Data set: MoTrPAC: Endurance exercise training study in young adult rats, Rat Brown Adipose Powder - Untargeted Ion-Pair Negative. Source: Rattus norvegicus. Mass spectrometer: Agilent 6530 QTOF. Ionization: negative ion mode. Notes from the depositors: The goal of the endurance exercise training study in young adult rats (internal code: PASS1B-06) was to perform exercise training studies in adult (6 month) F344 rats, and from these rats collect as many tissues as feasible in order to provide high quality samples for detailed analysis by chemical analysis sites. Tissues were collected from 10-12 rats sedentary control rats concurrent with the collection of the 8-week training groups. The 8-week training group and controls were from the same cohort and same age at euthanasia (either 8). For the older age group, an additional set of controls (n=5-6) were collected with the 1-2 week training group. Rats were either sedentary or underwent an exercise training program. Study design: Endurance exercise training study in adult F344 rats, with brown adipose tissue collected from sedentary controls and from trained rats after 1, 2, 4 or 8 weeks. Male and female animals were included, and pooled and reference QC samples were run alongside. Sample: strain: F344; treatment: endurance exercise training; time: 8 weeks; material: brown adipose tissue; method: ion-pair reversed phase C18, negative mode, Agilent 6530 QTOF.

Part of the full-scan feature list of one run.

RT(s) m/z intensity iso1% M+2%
66 1081.951 4.7e3 - -
66 896.910 4.7e3 - -
66 669.082 4.1e3 - -
66 999.947 4.0e3 - -
66 1048.939 3.9e3 - -
66 947.042 3.3e3 - -
66 452.932 3.1e3 - -
66 1123.455 3.1e3 106 -
66 1115.465 3.0e3 178 -
66 1045.021 2.7e3 - -
66 881.018 2.6e3 - -
67 1000.936 7.1e3 - -
67 864.960 6.8e3 - -
67 1114.962 5.6e3 - -
67 983.968 4.2e3 - -
67 1196.895 4.0e3 - -
67 1074.463 3.7e3 - -
67 1116.466 3.1e3 - -
67 571.104 2.8e3 - -
67 963.019 2.7e3 - -
67 653.108 2.6e3 - -
67 1131.444 2.5e3 202 -
68 934.897 2.5e3 - -
68 754.910 2.5e3 - -
69 717.007 4.3e3 - -
70 398.982 7.2e3 - -
70 154.062 6.5e3 - -
70 618.948 5.1e3 - -
70 536.947 4.7e3 - -
70 169.049 3.8e3 - -
70 130.944 2.8e3 - -
71 236.972 5.7e3 - -
71 316.978 5.1e3 - -
72 336.059 3.3e3 - -
72 214.181 2.7e3 - -
72 399.323 2.5e3 - -
72 103.040 2.0e3 - -
73 268.104 3.4e3 - -
74 325.126 7.0e3 - -
74 361.138 6.7e3 - -
74 331.129 5.8e3 - -
74 150.079 4.4e3 - -
74 375.155 3.1e3 - -
74 161.046 2.1e3 - -
75 402.165 7.9e3 - -
75 1042.272 7.5e3 - -
75 535.143 7.2e3 - -
75 542.216 7.2e3 - -
75 471.152 4.3e3 - -
75 750.197 4.2e3 - -
75 875.215 3.2e3 - -
75 528.107 2.3e3 - -
75 286.978 2.0e3 - -
76 1160.217 7.3e3 54 -
76 841.121 4.5e3 - -
76 721.180 4.4e3 - -
76 1036.202 4.1e3 - -
76 1096.221 3.7e3 - -
76 508.125 2.6e3 - -
76 537.003 2.5e3 - -
76 1015.252 2.4e3 - -
77 1116.188 6.8e3 30 -
77 753.075 5.9e3 - -
77 521.033 4.9e3 - -
77 771.061 4.2e3 - -
77 339.063 3.8e3 - -
77 628.061 3.7e3 - -
77 1021.090 3.6e3 - -
77 896.077 3.5e3 - -
77 1123.258 2.8e3 - -
77 646.048 2.7e3 - -
77 503.046 2.3e3 - -
77 1140.267 2.0e3 - -
78 1137.247 7.6e3 - -
78 411.984 2.0e3 - -
78 81.954 1.9e3 - -
79 466.124 7.7e3 21 15
79 387.165 7.2e3 - -
79 278.981 3.9e3 - -
79 174.089 2.9e3 - -
79 652.103 2.5e3 - -
79 304.071 2.1e3 - -
80 310.126 6.1e3 - -
80 1045.010 5.4e3 19 -
80 366.109 5.1e3 - -
80 118.052 4.4e3 - -
80 577.151 3.1e3 - -
80 426.132 2.6e3 - -
81 277.060 5.0e3 - -
81 327.123 3.0e3 - -
81 396.120 2.7e3 - -
81 408.132 2.1e3 - -
81 345.098 1.9e3 - -
82 472.178 2.0e3 - -
83 114.057 5.1e3 - -
83 341.110 4.9e3 - -
83 98.008 3.4e3 - -
84 173.094 4.8e3 - -
84 139.985 4.3e3 - -
85 173.010 7.7e3 - -
85 243.066 3.8e3 - -
85 142.999 3.1e3 - -
85 103.040 2.4e3 - -
85 287.008 2.2e3 - -
85 286.061 2.0e3 - -
86 121.089 8.3e3 - -
86 323.078 5.5e3 - -
86 281.031 4.6e3 - -
86 222.015 4.6e3 - -
86 168.044 4.2e3 16 -
86 314.028 4.2e3 - -
86 112.988 4.0e3 - -
86 299.137 3.7e3 - -
86 331.118 3.3e3 - -
86 464.098 3.3e3 - -
86 99.009 3.3e3 - -
86 284.089 3.2e3 - -
86 349.092 2.6e3 - -
86 336.136 2.6e3 - -
86 354.108 2.4e3 - -
86 436.060 2.2e3 - -
86 360.075 2.1e3 - -
86 423.152 2.0e3 - -
86 436.109 2.0e3 - -
86 768.113 1.9e3 - -
87 198.075 6.0e3 - -
87 130.944 5.9e3 - -
87 611.144 5.2e3 39 24
87 255.132 4.2e3 - -
87 982.992 4.1e3 27 -
87 214.181 4.0e3 - -
87 292.034 4.0e3 - -
87 129.019 4.0e3 - -
87 413.122 3.2e3 - -
87 418.138 3.1e3 33 -
87 296.135 2.9e3 - -
87 203.093 2.6e3 - -
87 260.150 2.5e3 - -
87 459.044 2.2e3 - -
87 395.013 2.2e3 - -
87 362.079 2.0e3 - -
87 477.017 2.0e3 - -
87 499.136 1.9e3 - -
88 274.061 7.9e3 - -
88 361.079 4.7e3 - -
88 355.060 3.6e3 - -
88 377.042 3.0e3 - -
88 438.068 2.7e3 - -
88 226.084 2.6e3 - -
88 111.009 2.5e3 - -
88 232.013 2.2e3 - -
88 437.065 2.2e3 - -
88 494.120 2.1e3 - -
88 443.085 1.9e3 - -
89 356.065 5.4e3 - -
89 379.053 3.2e3 - -
89 458.040 2.3e3 - -
89 464.059 1.8e3 - -
90 61.989 5.2e3 - -
90 477.023 2.2e3 - -
91 456.040 2.4e3 - -
92 450.023 2.3e3 - -
93 237.982 1.9e3 - -
94 627.098 2.3e3 - -
95 486.080 2.0e3 - -
96 298.002 4.2e3 - -
96 378.999 3.2e3 - -
96 605.115 2.4e3 - -
96 542.000 2.2e3 - -
97 281.031 4.0e3 - -
97 337.956 3.4e3 - -
97 239.939 2.0e3 - -
97 257.948 2.0e3 - -
97 601.019 1.8e3 - -
98 444.032 5.0e3 - -
98 255.953 3.4e3 - -
98 460.000 2.7e3 - -
98 461.001 2.0e3 - -
98 339.951 2.0e3 - -
98 607.033 2.0e3 - -
98 764.018 2.0e3 - -
99 400.982 4.8e3 - -
99 477.973 3.6e3 - -
99 466.014 3.2e3 - -
99 419.959 3.0e3 - -
99 385.016 2.6e3 - -
99 383.098 2.2e3 - -
100 401.986 6.4e3 - -
100 422.964 3.5e3 - -
100 304.017 2.7e3 - -
100 413.942 2.0e3 - -
101 495.944 2.9e3 - -
101 395.971 2.7e3 - -
101 501.961 2.5e3 - -
101 559.971 2.4e3 - -
101 243.062 2.1e3 - -
101 368.926 1.9e3 - -
102 577.946 2.6e3 - -
103 483.988 3.2e3 - -
103 193.023 2.5e3 - -
103 245.035 2.3e3 - -
103 652.932 1.8e3 50 -
104 269.009 2.2e3 - -
104 409.010 1.9e3 - -
105 491.016 2.0e3 - -
106 481.989 3.4e3 - -
106 512.027 2.3e3 - -
106 311.047 2.2e3 - -
106 263.986 2.0e3 - -
106 632.965 1.9e3 - -
107 230.047 7.9e3 - -
107 148.044 6.6e3 - -
107 406.009 4.3e3 - -
107 488.011 4.2e3 36 59
107 464.017 3.9e3 - -
107 326.001 3.8e3 - -
107 570.015 3.4e3 45 52
107 477.066 3.3e3 - -
107 395.062 2.9e3 - -
107 319.077 2.6e3 - -
107 599.962 2.2e3 - -
107 506.006 2.1e3 - -
107 116.972 2.0e3 - -
107 522.973 2.0e3 - -
107 588.009 1.9e3 - -
108 388.036 8.4e3 15 -
108 470.039 6.6e3 25 -
108 146.966 5.9e3 - -
108 324.006 3.8e3 - -
108 563.997 3.8e3 - -
108 312.050 3.4e3 - -
108 393.051 2.8e3 - -
108 469.033 2.8e3 - -
108 565.992 2.8e3 50 -
108 233.021 2.4e3 - -
108 408.005 2.4e3 - -
108 375.136 2.0e3 - -
108 559.069 1.9e3 - -
109 226.084 5.6e3 - -
109 552.042 3.3e3 46 -
109 546.024 3.0e3 - -
109 645.999 2.8e3 - -
109 394.053 2.7e3 - -
109 605.979 2.1e3 - -
109 517.959 1.9e3 - -
110 143.992 5.8e3 - -
110 647.995 2.3e3 - -
110 628.027 2.0e3 - -
112 475.971 2.2e3 - -
114 505.000 3.8e3 - -
114 678.952 2.1e3 - -
114 564.990 2.1e3 - -
115 422.998 5.5e3 - -
115 318.976 3.7e3 - -
115 436.947 2.8e3 - -
115 534.924 2.6e3 - -
115 596.949 2.2e3 - -
115 628.876 2.1e3 - -
115 456.932 2.0e3 - -
115 530.903 1.9e3 - -
115 816.926 1.9e3 - -
116 516.955 5.2e3 29 -
116 598.956 4.0e3 - -
116 340.995 3.4e3 - -
116 552.885 3.3e3 - -
116 550.891 3.3e3 - -
116 334.975 3.1e3 - -
116 374.927 3.1e3 - -
116 210.923 2.9e3 - -
116 608.910 2.3e3 - -
116 600.957 2.2e3 - -
116 560.982 2.1e3 - -
117 644.986 2.5e3 - -
117 634.951 2.2e3 - -
117 536.912 2.2e3 - -
117 774.916 2.0e3 66 -
118 621.001 7.0e3 - -
118 627.017 3.3e3 - -
118 452.919 2.5e3 - -
118 428.933 2.1e3 - -
118 540.987 2.0e3 - -
118 472.865 1.8e3 - -
118 620.928 1.8e3 - -
119 416.977 6.3e3 - -
119 476.965 5.1e3 - -
119 592.938 4.9e3 39 -
119 720.975 4.3e3 34 -
119 614.925 3.5e3 52 90
119 550.954 2.7e3 - -
119 469.030 2.7e3 - -
119 650.931 2.7e3 - -
119 802.977 2.6e3 - -
119 632.891 2.4e3 - -
119 692.912 2.2e3 - -
119 554.878 2.2e3 - -
119 457.998 2.0e3 - -
119 546.018 1.9e3 - -
120 638.974 7.8e3 - -
120 574.951 5.5e3 - -
120 703.004 3.7e3 - -
120 658.944 3.6e3 - -
120 410.941 2.9e3 - -
120 662.986 2.9e3 - -
120 396.876 2.5e3 - -
120 460.908 2.5e3 - -
120 696.923 2.4e3 - -
120 814.938 2.4e3 - -
120 778.985 2.1e3 - -
120 528.905 2.0e3 - -
120 314.873 1.9e3 - -
120 538.934 1.9e3 - -
121 434.951 5.2e3 27 -
121 387.027 4.5e3 - -
121 656.953 4.2e3 - -
121 580.984 4.1e3 - -
121 378.905 3.4e3 - -
121 716.944 2.7e3 - -
121 578.949 2.6e3 - -
121 652.925 2.5e3 60 69
121 376.922 2.4e3 - -
121 714.890 2.2e3 - -
121 710.883 2.0e3 - -
121 676.932 2.0e3 - -
121 756.941 1.9e3 - -
121 590.940 1.9e3 - -
121 511.943 1.9e3 - -
121 718.879 1.8e3 - -
121 212.918 1.8e3 - -
122 482.983 5.1e3 - -
122 135.032 4.2e3 - -
122 250.972 3.4e3 - -
122 321.018 3.1e3 - -
122 414.976 3.1e3 - -
122 796.959 2.8e3 39 65
122 450.921 2.8e3 - -
122 738.954 2.5e3 - -
122 634.889 2.5e3 - -
122 399.984 2.5e3 - -
122 587.001 2.5e3 - -
122 412.936 2.4e3 - -
122 219.978 2.3e3 - -
122 315.002 2.3e3 - -
122 532.977 2.2e3 - -
122 252.969 2.2e3 - -
122 533.010 1.9e3 - -
122 636.978 1.9e3 - -
122 530.906 1.8e3 - -
123 392.965 8.5e3 - -
123 545.015 7.4e3 - -
123 562.987 5.1e3 32 -
123 397.005 4.9e3 - -
123 492.954 4.5e3 - -
123 714.958 4.1e3 - -
123 632.956 3.5e3 - -
123 534.919 3.5e3 - -
123 332.976 3.4e3 - -
123 296.900 3.3e3 - -
123 490.963 3.1e3 - -
123 614.984 3.0e3 - -
123 512.932 2.9e3 - -
123 496.972 2.7e3 - -
123 352.947 2.7e3 - -
123 572.961 2.5e3 - -
123 494.938 2.5e3 - -
123 680.957 2.5e3 - -
123 722.972 2.5e3 52 -
123 300.009 2.1e3 - -
123 508.939 1.9e3 - -
124 510.935 5.5e3 - -
124 498.982 5.3e3 - -
124 305.023 4.6e3 - -
124 400.979 4.4e3 - -
124 640.969 4.1e3 - -
124 532.922 3.9e3 - -
124 674.941 3.0e3 - -
124 732.935 2.8e3 44 103
124 223.020 2.7e3 - -
124 518.951 2.5e3 - -
124 554.874 2.5e3 - -
124 231.979 2.3e3 - -
124 478.879 2.3e3 - -
124 639.976 2.2e3 - -
124 293.020 2.0e3 - -
125 394.962 4.3e3 - -
125 368.921 3.6e3 - -
125 610.905 2.8e3 - -
125 696.985 2.6e3 - -
125 594.933 2.2e3 - -
125 690.917 1.9e3 - -
125 416.938 1.9e3 - -
127 524.043 2.4e3 - -
127 412.999 1.9e3 - -
128 420.059 5.4e3 - -
128 262.070 4.2e3 - -
128 442.041 3.1e3 - -
128 378.010 2.8e3 - -
128 460.012 2.4e3 - -
128 360.038 2.3e3 - -
129 338.056 7.0e3 - -
129 356.029 3.2e3 - -
